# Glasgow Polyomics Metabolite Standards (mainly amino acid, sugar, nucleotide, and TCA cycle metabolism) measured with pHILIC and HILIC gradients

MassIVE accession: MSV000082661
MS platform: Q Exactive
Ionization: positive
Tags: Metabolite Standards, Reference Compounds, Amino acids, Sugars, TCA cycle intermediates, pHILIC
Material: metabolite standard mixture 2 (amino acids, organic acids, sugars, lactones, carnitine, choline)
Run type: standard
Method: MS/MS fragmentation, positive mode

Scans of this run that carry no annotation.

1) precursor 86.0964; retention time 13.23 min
(86.096,1000)  (69.070,267)
(57.058,126)  (56.050,73)
(53.003,56)  (58.065,27)
(67.054,11)

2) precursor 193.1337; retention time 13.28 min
(91.054,1000)  (176.107,286)
(59.049,175)  (146.060,103)
(58.065,66)  (110.060,66)
(165.102,65)  (68.997,52)
(65.039,50)  (152.071,43)
(111.044,23)  (120.081,23)

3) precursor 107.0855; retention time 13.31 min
(91.054,1000)  (107.086,329)
(65.039,303)  (79.054,238)
(105.070,238)  (67.054,46)
(53.039,41)  (92.062,29)

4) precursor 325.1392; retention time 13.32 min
(207.113,1000)  (325.139,645)
(148.100,471)  (147.092,342)
(193.097,320)  (161.107,297)
(175.087,173)  (165.102,141)
(149.107,129)  (133.076,80)
(252.110,67)  (175.123,64)
(119.060,60)  (120.068,56)
(162.115,55)  (189.103,49)
(206.105,47)  (265.118,46)
(132.068,46)  (219.113,41)
(179.082,36)  (135.092,33)
(177.102,29)  (279.134,28)
(106.065,28)  (159.092,25)
(145.076,25)  (247.108,24)

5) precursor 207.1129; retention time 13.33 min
(190.086,1000)  (162.055,545)
(147.068,427)  (116.049,308)
(119.037,229)  (162.091,225)
(89.060,195)  (132.044,173)
(207.113,132)  (147.032,123)
(131.073,116)  (57.070,112)
(175.063,109)  (118.065,106)
(134.060,97)  (130.065,91)
(172.076,89)  (133.052,83)
(115.054,81)  (104.049,77)
(91.054,73)  (148.076,71)
(119.073,69)  (103.054,57)
(106.065,50)  (160.039,50)
(117.070,48)  (145.065,46)

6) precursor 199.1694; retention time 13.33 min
(69.070,1000)  (111.117,341)
(55.055,212)  (53.003,120)
(83.086,43)  (71.049,25)
(57.070,24)

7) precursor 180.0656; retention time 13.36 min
(105.033,1000)  (53.039,346)
(95.049,90)  (51.023,37)
(81.033,29)  (77.039,26)
(55.018,25)

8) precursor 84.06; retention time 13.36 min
(53.003,1000)  (56.050,832)
(53.998,43)  (67.054,23)
(55.055,20)

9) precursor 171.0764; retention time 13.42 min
(96.068,1000)  (125.071,511)
(171.076,472)  (95.060,401)
(97.076,270)  (72.044,123)
(68.050,72)  (84.044,64)
(55.055,63)  (81.045,52)
(89.071,46)  (54.034,31)
(83.086,30)  (69.070,25)
(128.058,23)

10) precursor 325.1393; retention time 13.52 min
(207.113,1000)  (325.139,681)
(148.100,523)  (193.097,359)
(161.107,340)  (147.092,300)
(175.087,188)  (165.102,151)
(149.107,149)  (175.123,78)
(133.076,77)  (265.118,60)
(119.060,60)  (162.115,58)
(252.110,57)  (279.134,55)
(206.105,52)  (120.068,50)
(132.068,43)  (189.102,38)
(177.102,38)  (219.113,34)
(220.121,32)  (135.092,31)
(201.103,30)  (179.081,29)
(145.076,29)  (106.065,28)

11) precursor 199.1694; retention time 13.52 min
(69.070,1000)  (111.117,323)
(55.055,178)  (53.003,117)
(83.086,47)  (71.049,26)
(57.070,23)

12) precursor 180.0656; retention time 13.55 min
(105.034,1000)  (53.039,375)
(95.049,97)  (51.023,61)
(77.039,35)  (81.033,35)

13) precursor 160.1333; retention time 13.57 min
(59.049,1000)  (101.060,894)
(160.133,194)  (100.076,45)
(60.081,43)

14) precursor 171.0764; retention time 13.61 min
(96.068,1000)  (171.076,467)
(125.071,464)  (95.060,379)
(97.076,260)  (72.044,86)
(68.050,66)  (81.045,55)
(84.044,43)  (55.055,41)
(89.071,34)  (54.034,23)
(69.070,23)  (83.086,20)

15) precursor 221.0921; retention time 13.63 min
(204.066,1000)  (120.044,531)
(105.034,201)  (161.047,183)
(164.035,168)  (105.057,168)
(104.049,163)  (90.034,140)
(53.039,113)  (117.057,112)
(108.044,112)  (92.050,109)
(65.039,102)  (172.039,97)
(133.052,96)  (130.065,90)
(103.054,84)  (85.028,77)
(144.045,75)  (137.047,72)
(91.054,71)  (89.039,71)
(221.092,70)  (118.065,68)
(63.023,66)  (192.066,57)
(148.076,53)  (106.065,29)

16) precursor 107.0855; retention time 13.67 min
(91.054,1000)  (107.086,344)
(65.039,314)  (105.070,246)
(79.054,204)  (53.039,36)
(92.062,34)  (67.054,28)

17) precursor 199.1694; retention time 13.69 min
(69.070,1000)  (111.117,329)
(55.055,195)  (53.003,104)
(83.086,28)  (71.049,26)
(57.070,22)

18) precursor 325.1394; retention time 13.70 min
(207.113,1000)  (325.140,601)
(148.100,551)  (147.092,392)
(193.097,363)  (161.108,359)
(136.062,233)  (175.087,159)
(149.107,117)  (165.102,84)
(120.068,73)  (189.102,66)
(206.105,45)  (175.123,43)
(119.061,42)  (162.116,41)
(279.134,37)  (133.076,33)
(265.117,32)  (135.092,31)
(132.068,30)  (106.065,30)
(159.092,26)  (80.049,25)
(156.039,23)  (121.076,22)
(266.127,21)  (306.854,21)

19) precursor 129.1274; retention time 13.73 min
(69.070,1000)  (55.055,488)
(73.065,312)  (57.070,228)
(83.060,209)  (68.997,200)
(111.117,132)  (59.049,129)
(53.003,127)  (71.086,96)
(84.081,72)  (83.086,60)
(88.076,59)  (84.044,28)
(56.050,25)

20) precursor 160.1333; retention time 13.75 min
(59.049,1000)  (101.060,955)
(160.133,183)  (60.081,30)

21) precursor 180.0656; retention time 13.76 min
(105.034,1000)  (53.039,369)
(95.049,100)  (51.023,34)
(81.033,34)  (77.038,32)
(56.965,20)  (152.062,20)

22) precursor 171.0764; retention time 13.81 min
(96.068,1000)  (171.076,496)
(125.071,429)  (95.060,404)
(97.076,225)  (72.044,145)
(84.044,75)  (81.045,63)
(68.050,62)  (55.055,59)
(89.071,52)  (69.070,28)
(54.034,26)  (83.085,25)
(130.050,24)

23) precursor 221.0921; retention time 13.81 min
(204.066,1000)  (120.044,620)
(105.034,291)  (53.039,184)
(164.034,174)  (105.057,172)
(90.034,162)  (117.057,137)
(161.047,133)  (133.052,119)
(65.039,117)  (172.039,117)
(130.065,111)  (85.028,94)
(108.045,92)  (89.039,88)
(158.060,56)  (63.023,55)
(144.045,50)  (91.054,49)
(92.049,47)  (80.049,45)
(104.050,44)  (118.065,40)
(137.047,36)  (106.065,33)
(177.049,33)  (192.066,32)

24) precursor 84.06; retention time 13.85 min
(56.050,1000)  (53.003,986)
(53.998,41)  (55.055,35)
(59.049,35)  (67.054,23)
(59.900,21)

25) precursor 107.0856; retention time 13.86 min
(91.054,1000)  (107.086,327)
(65.039,308)  (105.070,229)
(79.054,209)  (67.054,33)
(92.062,27)  (53.039,27)
(95.049,26)

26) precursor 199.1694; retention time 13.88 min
(69.070,1000)  (111.117,317)
(55.055,200)  (53.003,127)
(83.086,39)  (71.049,28)
(57.070,27)

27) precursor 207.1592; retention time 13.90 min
(89.060,1000)  (57.070,566)
(55.055,234)  (190.086,147)
(101.096,141)  (162.055,105)
(147.068,89)  (53.003,83)
(107.070,78)  (83.086,65)
(133.086,58)  (162.091,58)
(73.065,52)  (116.049,49)
(119.037,46)  (130.086,26)
(91.054,21)

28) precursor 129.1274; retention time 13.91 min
(69.070,1000)  (55.055,530)
(73.065,287)  (83.060,246)
(57.070,220)  (53.003,160)
(111.117,145)  (68.997,142)
(59.049,111)  (71.086,102)
(83.086,81)  (88.076,75)
(84.044,60)  (84.081,56)
(56.050,22)

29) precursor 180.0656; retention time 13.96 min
(105.034,1000)  (53.039,341)
(95.049,94)  (51.023,42)
(81.033,29)  (56.965,22)
(77.039,22)

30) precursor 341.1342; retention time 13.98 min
(163.087,1000)  (341.134,981)
(177.102,449)  (207.077,334)
(189.066,284)  (161.071,252)
(57.070,241)  (58.065,223)
(195.077,202)  (177.066,173)
(323.124,161)  (209.093,142)
(71.086,140)  (189.102,120)
(165.102,71)  (161.107,66)
(135.092,66)  (55.018,64)
(223.108,55)  (80.049,54)
(231.113,52)  (164.095,50)
(84.044,50)  (91.054,49)
(137.071,48)  (55.055,47)
(79.054,47)  (136.099,45)
